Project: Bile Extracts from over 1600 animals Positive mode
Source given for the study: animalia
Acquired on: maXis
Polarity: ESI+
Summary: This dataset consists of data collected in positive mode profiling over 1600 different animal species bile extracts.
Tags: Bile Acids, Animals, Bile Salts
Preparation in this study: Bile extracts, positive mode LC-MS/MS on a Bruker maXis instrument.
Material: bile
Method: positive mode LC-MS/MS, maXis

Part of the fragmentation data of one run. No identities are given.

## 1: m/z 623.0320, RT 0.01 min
623.031:94 558.017:36 540.008:100 477.987:40 475.993:22 455.987:21 415.971:16 413.976:18 393.970:25 331.952:13

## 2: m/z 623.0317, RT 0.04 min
623.033:87 558.013:29 540.007:100 477.990:38 475.993:21 455.988:20 415.971:13 413.978:14 393.971:22 331.951:14

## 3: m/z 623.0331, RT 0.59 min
623.031:85 558.018:37 540.006:100 477.989:35 475.997:21 455.990:21 415.971:15 413.978:15 393.970:25 331.952:14

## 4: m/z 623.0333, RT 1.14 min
623.031:87 558.018:34 541.011:13 540.006:100 477.989:35 475.995:25 455.989:19 415.972:15 413.979:17 393.971:26

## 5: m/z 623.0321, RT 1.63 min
623.031:88 558.019:32 541.010:11 540.006:100 477.988:37 475.996:21 455.986:18 415.973:14 413.976:15 393.970:21

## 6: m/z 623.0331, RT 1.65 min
623.033:86 558.016:39 540.006:100 477.988:43 475.994:26 455.988:21 415.971:16 413.978:18 393.969:27 331.952:16

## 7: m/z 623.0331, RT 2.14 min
623.032:97 558.020:32 540.006:100 477.991:40 475.996:24 455.986:16 415.970:15 413.976:16 393.970:21 331.951:13

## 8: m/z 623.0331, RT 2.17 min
623.034:90 558.017:35 540.007:100 477.988:41 475.992:25 455.987:22 415.972:16 413.977:17 393.970:28 331.953:14

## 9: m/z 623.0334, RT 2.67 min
623.032:99 558.017:32 541.009:11 540.006:100 477.990:40 475.993:26 455.990:19 415.971:18 413.978:12 393.974:24

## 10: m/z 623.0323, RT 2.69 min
623.032:84 558.018:28 541.011:13 540.006:100 477.989:39 475.992:22 455.988:20 415.970:13 413.977:16 393.970:19

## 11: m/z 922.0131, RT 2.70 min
922.013:100 789.998:3 622.045:1 319.075:1 304.068:3 303.067:1 302.140:2 302.070:6 301.073:29

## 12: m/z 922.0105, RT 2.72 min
922.009:100 789.981:2 677.981:2 565.961:2 388.977:2 303.076:3 301.155:2 301.080:14 299.157:1 129.986:1

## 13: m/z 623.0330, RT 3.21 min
623.031:97 558.016:34 540.005:100 477.990:40 475.989:24 455.990:21 415.970:14 413.972:14 393.971:23 331.953:15

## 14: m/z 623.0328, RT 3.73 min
623.034:100 558.020:35 541.012:14 540.006:93 477.988:41 475.993:24 455.988:23 415.971:15 413.976:14 393.973:23

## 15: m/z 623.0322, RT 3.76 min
623.031:97 558.015:34 541.008:12 540.004:100 477.989:36 475.993:23 455.991:22 415.972:15 413.979:15 393.971:26

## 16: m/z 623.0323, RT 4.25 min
623.032:92 558.018:34 541.014:13 540.006:100 477.990:36 475.993:22 455.984:23 415.973:13 393.971:23 331.954:13

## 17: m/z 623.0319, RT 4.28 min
623.034:97 558.013:28 541.007:13 540.006:100 477.990:37 475.993:22 455.987:22 415.970:14 413.972:13 393.971:26

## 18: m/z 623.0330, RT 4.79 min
623.033:86 558.016:26 541.010:11 540.007:100 477.989:37 475.994:19 455.988:21 415.972:16 413.976:11 393.969:24

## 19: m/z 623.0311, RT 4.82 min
623.031:93 558.015:37 541.008:12 540.007:100 477.989:37 475.991:20 455.987:17 415.969:16 413.976:14 393.968:19

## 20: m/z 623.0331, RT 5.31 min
623.032:92 558.015:31 541.010:14 540.005:100 477.991:42 475.994:23 455.986:21 415.966:15 413.975:14 393.970:20

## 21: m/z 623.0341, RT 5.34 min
623.032:100 558.017:36 541.001:13 540.004:87 477.988:38 475.993:15 455.984:15 413.974:13 393.968:22 331.954:12

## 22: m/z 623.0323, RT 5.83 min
623.031:89 558.013:32 540.005:100 477.987:46 475.994:31 455.989:19 415.971:21 413.977:17 393.970:31 331.951:15

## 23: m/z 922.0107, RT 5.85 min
922.018:100 536.506:11 520.464:6 366.147:6 282.281:4 274.090:5 264.254:5 204.076:8 184.065:4 126.057:5

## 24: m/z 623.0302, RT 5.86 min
623.032:95 558.011:38 540.005:100 477.991:41 475.992:24 455.987:21 415.971:19 413.977:15 393.970:24 331.955:18

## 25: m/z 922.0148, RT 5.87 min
922.015:100 528.198:4 301.141:5 292.108:4 270.980:5 264.276:6 208.207:9 204.084:10 186.077:7 126.049:5

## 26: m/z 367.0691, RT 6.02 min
343.020:62 327.077:100 325.016:33 266.990:27 251.046:30 248.981:57 233.036:44 229.099:24 153.070:52 152.062:28

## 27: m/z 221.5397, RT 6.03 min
212.955:99 194.957:100 190.966:97 188.927:68 155.973:81 152.056:77 138.948:66 137.961:69 120.932:69 119.051:73

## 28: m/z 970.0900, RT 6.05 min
645.009:6 644.010:33 367.074:4 350.065:17 349.057:100

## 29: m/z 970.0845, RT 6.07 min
644.992:6 644.011:31 351.064:10 350.059:25 349.058:100 348.947:5

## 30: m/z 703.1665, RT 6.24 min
645.014:4 644.000:18 618.869:4 366.138:5 365.137:6 363.070:16 185.075:6 184.072:100

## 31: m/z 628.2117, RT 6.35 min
367.044:4 349.071:11 349.040:9 302.141:23 301.139:100

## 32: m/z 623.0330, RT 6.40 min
623.030:100 558.015:33 540.006:99 477.988:40 475.997:22 455.985:23 415.974:17 413.975:16 393.972:27 331.955:12

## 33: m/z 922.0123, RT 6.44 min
922.013:100 644.016:9 529.196:5 302.144:14 301.142:39 292.088:5 274.087:11 205.091:7 204.082:16 186.076:5

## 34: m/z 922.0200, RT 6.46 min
922.012:100 674.233:7 556.534:6 536.497:10 302.132:6 301.139:50 292.096:11 274.084:13 204.087:33 200.951:9

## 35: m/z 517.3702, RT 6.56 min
517.369:100 135.001:6

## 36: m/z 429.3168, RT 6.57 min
429.321:100 226.958:2 184.072:3

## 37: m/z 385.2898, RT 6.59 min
385.291:100 327.072:14 327.039:5 325.186:5 275.138:4 251.159:4 218.094:8

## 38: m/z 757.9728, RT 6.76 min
644.016:8 520.515:8 366.126:13 265.240:11 264.272:18 264.243:6 204.089:24 186.076:24 184.071:100 144.063:8

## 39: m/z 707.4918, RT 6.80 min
707.487:53 232.916:5 187.086:5 185.079:18 184.071:100

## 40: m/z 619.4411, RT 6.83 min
619.435:70 558.015:28 540.007:100 477.988:37 475.991:17 455.989:26 415.974:12 413.973:9 393.967:18 331.952:14

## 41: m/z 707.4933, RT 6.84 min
707.498:24 186.079:4 185.078:31 184.072:100 184.030:5

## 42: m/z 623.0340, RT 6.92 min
623.030:100 558.017:44 541.001:12 540.006:90 477.989:58 475.988:29 455.988:25 413.974:17 393.967:28 351.961:14

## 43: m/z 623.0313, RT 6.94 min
623.030:96 558.019:39 541.003:13 540.001:100 477.989:38 475.987:23 455.987:23 415.964:16 413.976:17 393.973:37

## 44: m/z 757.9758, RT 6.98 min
604.603:8 520.504:7 274.087:6 264.270:18 204.087:29 186.074:22 186.036:6 184.071:100 168.064:7 110.051:6

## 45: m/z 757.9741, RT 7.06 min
754.589:4 604.605:7 205.092:4 204.087:28 186.074:13 184.074:100 184.024:5 126.052:5

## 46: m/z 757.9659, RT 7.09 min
755.596:4 754.594:5 264.264:9 226.954:4 204.085:28 186.074:23 185.078:5 184.073:100 138.052:6 126.049:6

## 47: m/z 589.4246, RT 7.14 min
589.430:100 531.256:14 509.282:9 339.932:5 214.064:4 190.925:6 184.072:5 149.014:5

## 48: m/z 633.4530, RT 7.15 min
633.444:100 309.178:6 294.134:5 244.981:5 226.931:7 132.992:5

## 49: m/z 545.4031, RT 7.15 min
545.403:100 375.158:3

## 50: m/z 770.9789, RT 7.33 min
631.627:13 630.622:13 264.265:35 205.092:15 204.087:100 186.075:59 184.071:14 144.067:30 138.057:21 126.054:14

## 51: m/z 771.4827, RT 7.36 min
631.610:12 630.620:33 407.164:13 264.264:50 204.087:100 186.074:52 184.072:15 144.061:12 138.056:11 126.055:17

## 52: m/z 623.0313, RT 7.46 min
623.034:97 558.012:35 541.013:16 540.003:100 477.988:49 475.999:23 455.990:31 415.972:18 413.978:20 393.973:19

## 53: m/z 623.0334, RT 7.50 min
623.035:100 558.012:36 540.999:18 540.006:85 477.990:41 475.996:23 455.991:17 415.971:17 413.969:18 393.964:22

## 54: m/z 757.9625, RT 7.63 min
695.518:8 605.599:5 604.603:5 264.268:9 205.088:5 204.088:29 186.075:16 184.073:100 138.052:5 126.052:5

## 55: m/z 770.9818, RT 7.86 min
708.533:17 630.615:12 584.541:9 264.262:15 262.246:10 226.946:10 204.088:22 186.075:19 184.072:100 126.052:11

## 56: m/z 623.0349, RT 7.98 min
623.032:93 558.018:32 540.004:100 477.990:51 475.991:20 455.984:31 415.973:20 413.977:20 393.970:26 331.953:26

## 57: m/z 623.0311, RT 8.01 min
623.028:87 558.020:34 540.004:100 477.989:39 475.995:21 455.991:20 415.974:11 413.967:14 393.965:22 289.940:11

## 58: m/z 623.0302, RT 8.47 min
623.035:100 558.011:30 540.002:90 477.990:55 475.997:34 455.985:18 413.972:22 393.979:18 351.962:18 226.956:13

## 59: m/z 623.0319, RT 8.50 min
623.029:69 558.018:32 540.010:100 477.989:31 475.993:24 455.991:18 455.977:17 415.975:18 413.984:17 393.967:18

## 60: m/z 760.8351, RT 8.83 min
354.886:9 294.946:12 226.951:100 226.918:14 218.920:24 216.922:25 200.950:20 184.074:94 158.963:27 158.934:8
